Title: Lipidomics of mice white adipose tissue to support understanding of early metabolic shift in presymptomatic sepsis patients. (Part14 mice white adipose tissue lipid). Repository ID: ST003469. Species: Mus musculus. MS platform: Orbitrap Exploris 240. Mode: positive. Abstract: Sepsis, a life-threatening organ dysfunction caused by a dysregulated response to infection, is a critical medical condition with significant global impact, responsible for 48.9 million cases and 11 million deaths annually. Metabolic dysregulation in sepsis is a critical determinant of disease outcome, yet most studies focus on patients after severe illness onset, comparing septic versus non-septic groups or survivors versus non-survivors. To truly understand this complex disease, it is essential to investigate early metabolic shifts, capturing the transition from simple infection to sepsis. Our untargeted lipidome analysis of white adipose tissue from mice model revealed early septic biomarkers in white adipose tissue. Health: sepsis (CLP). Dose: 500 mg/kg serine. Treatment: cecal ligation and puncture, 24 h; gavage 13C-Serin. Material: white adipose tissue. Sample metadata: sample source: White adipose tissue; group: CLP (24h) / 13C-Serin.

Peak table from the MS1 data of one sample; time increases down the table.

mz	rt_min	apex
468.389	16.12	3.5e5
242.121	16.12	2.9e5
528.411	16.12	2.3e5
484.384	16.13	3.1e5
936.686	16.14	4.9e5
946.719	16.14	3.5e5
1063.301	16.15	8.8e5
974.818	16.16	1.2e6
912.798	16.18	1.5e6
224.700	16.18	1.5e6
922.722	16.18	1.2e6
880.735	16.18	1.1e6
601.519	16.18	1.0e6
224.950	16.18	9.4e5
218.190	16.18	6.9e5
939.812	16.19	2.1e6
913.799	16.19	1.7e6
218.195	16.19	9.6e5
227.452	16.19	9.1e5
972.729	16.19	8.2e5
961.700	16.19	7.3e5
949.805	16.21	2.0e6
897.774	16.21	1.8e6
782.722	16.22	8.0e5
962.703	16.22	5.5e5
952.833	16.24	1.6e6
978.849	16.24	9.9e5
1004.863	16.24	4.4e5
964.832	16.24	4.3e5
901.730	16.24	3.7e5
295.957	16.24	3.5e5
1424.391	16.24	2.7e5
966.848	16.25	2.1e6
808.740	16.25	8.0e5
927.743	16.25	6.6e5
943.717	16.25	4.6e5
1426.391	16.25	3.4e5
969.732	16.25	3.4e5
242.121	16.25	2.4e5
716.522	16.25	2.0e5
945.730	16.26	1.8e6
1100.312	16.26	5.6e5
482.405	16.26	3.9e5
813.694	16.26	3.4e5
787.677	16.26	2.0e5
937.287	16.27	3.9e5
705.583	16.27	2.6e5
760.463	16.27	2.4e5
848.515	16.27	2.1e5
890.816	16.28	2.0e6
839.710	16.28	1.5e6
876.801	16.28	7.5e5
855.684	16.28	6.6e5
708.512	16.28	2.3e5
936.792	16.28	2.1e5
881.699	16.29	1.9e6
907.715	16.31	2.0e6
950.817	16.32	1.7e6
1006.879	16.32	8.5e5
955.773	16.32	7.3e5
971.747	16.32	5.3e5
721.579	16.32	3.5e5
992.865	16.32	3.2e5
968.863	16.33	1.4e6
917.757	16.33	1.2e6
933.730	16.33	6.4e5
288.922	16.36	4.9e5
226.952	16.36	3.2e5
283.175	16.37	2.4e5
752.562	16.37	1.9e5
833.747	16.38	7.7e5
1137.320	16.38	6.1e5
899.874	16.38	5.3e5
913.894	16.38	4.4e5
722.528	16.38	4.0e5
723.535	16.38	3.5e5
361.366	16.38	3.4e5
570.458	16.38	2.7e5
487.393	16.38	1.9e5
856.818	16.39	1.4e6
884.855	16.39	1.3e6
843.684	16.39	1.2e6
855.813	16.39	8.9e5
870.834	16.39	6.2e5
738.550	16.39	5.9e5
801.694	16.39	5.6e5
556.442	16.39	3.1e5
902.743	16.39	3.1e5
740.219	16.39	2.7e5
600.468	16.39	2.5e5
852.794	16.40	1.5e6
838.787	16.40	7.0e5
424.363	16.40	2.8e5
971.883	16.44	1.3e6
947.731	16.44	1.2e6
889.800	16.44	1.0e6
964.718	16.44	9.3e5
218.699	16.44	8.6e5
915.816	16.45	2.2e6
973.745	16.45	1.2e6
601.519	16.46	1.5e6
941.828	16.46	1.4e6
227.450	16.46	9.3e5
225.203	16.46	8.9e5
225.197	16.46	5.1e5
970.878	16.47	2.1e6
952.831	16.47	8.5e5
1176.830	16.48	1.3e6
968.865	16.49	2.5e6
954.847	16.49	1.7e6
810.754	16.49	8.4e5
1174.828	16.49	7.6e5
947.746	16.50	1.7e6
722.528	16.50	3.5e5
1011.307	16.50	2.7e5
710.395	16.50	2.1e5
716.524	16.51	1.9e5
811.759	16.55	4.5e5
836.770	16.56	1.4e6
841.726	16.56	6.9e5
866.817	16.56	5.6e5
893.836	16.56	5.2e5
920.856	16.56	4.1e5
815.710	16.56	3.7e5
857.700	16.56	3.1e5
1008.895	16.56	2.5e5
867.741	16.57	1.5e6
883.715	16.57	7.3e5
705.582	16.57	2.3e5
957.790	16.57	2.2e5
1211.339	16.58	2.3e5
893.757	16.59	2.3e6
909.731	16.59	1.2e6
946.871	16.59	6.0e5
970.880	16.60	1.5e6
919.773	16.60	1.3e6
935.746	16.60	6.6e5
858.791	16.61	2.0e5
1048.317	16.63	1.8e5
721.579	16.64	3.4e5
760.463	16.67	2.1e5
900.737	16.68	4.1e5
1248.850	16.68	3.5e5
798.262	16.68	2.7e5
484.384	16.68	2.2e5
781.581	16.68	1.8e5
871.715	16.69	2.2e6
752.558	16.69	3.8e5
643.486	16.69	2.3e5
811.099	16.69	2.1e5
716.437	16.69	1.9e5
866.818	16.70	7.6e5
975.761	16.70	4.7e5
603.535	16.70	3.9e5
757.692	16.70	3.8e5
227.450	16.70	3.0e5
939.714	16.70	2.7e5
368.425	16.70	2.5e5
701.632	16.70	2.2e5
628.194	16.70	2.1e5
225.707	16.70	2.1e5
470.369	16.70	1.8e5
829.725	16.71	7.4e5
577.519	16.71	5.4e5
966.733	16.71	4.4e5
438.379	16.71	3.6e5
681.484	16.71	3.3e5
941.713	16.71	3.3e5
992.744	16.71	3.2e5
468.390	16.71	2.9e5
549.416	16.71	2.6e5
764.574	16.71	2.4e5
845.701	16.71	2.1e5
219.203	16.71	2.0e5
638.656	16.71	2.0e5
600.468	16.71	2.0e5
716.519	16.71	1.9e5
788.479	16.71	1.8e5
203.086	16.72	9.7e5
917.830	16.72	5.6e5
636.555	16.72	2.7e5
970.880	16.73	2.4e6
943.844	16.73	5.8e5
238.099	16.73	4.9e5
476.306	16.73	3.1e5
804.490	16.73	2.7e5
774.567	16.73	2.1e5
533.280	16.73	1.9e5
956.863	16.74	2.6e6
949.761	16.74	1.8e6
954.849	16.74	1.4e6
708.511	16.74	3.5e5
750.557	16.74	2.6e5
1011.915	16.74	2.1e5
760.463	16.75	1.9e5
1285.860	16.77	2.6e5
614.484	16.77	1.9e5
297.082	16.77	1.8e5
705.583	16.79	2.1e5
937.762	16.83	3.0e5
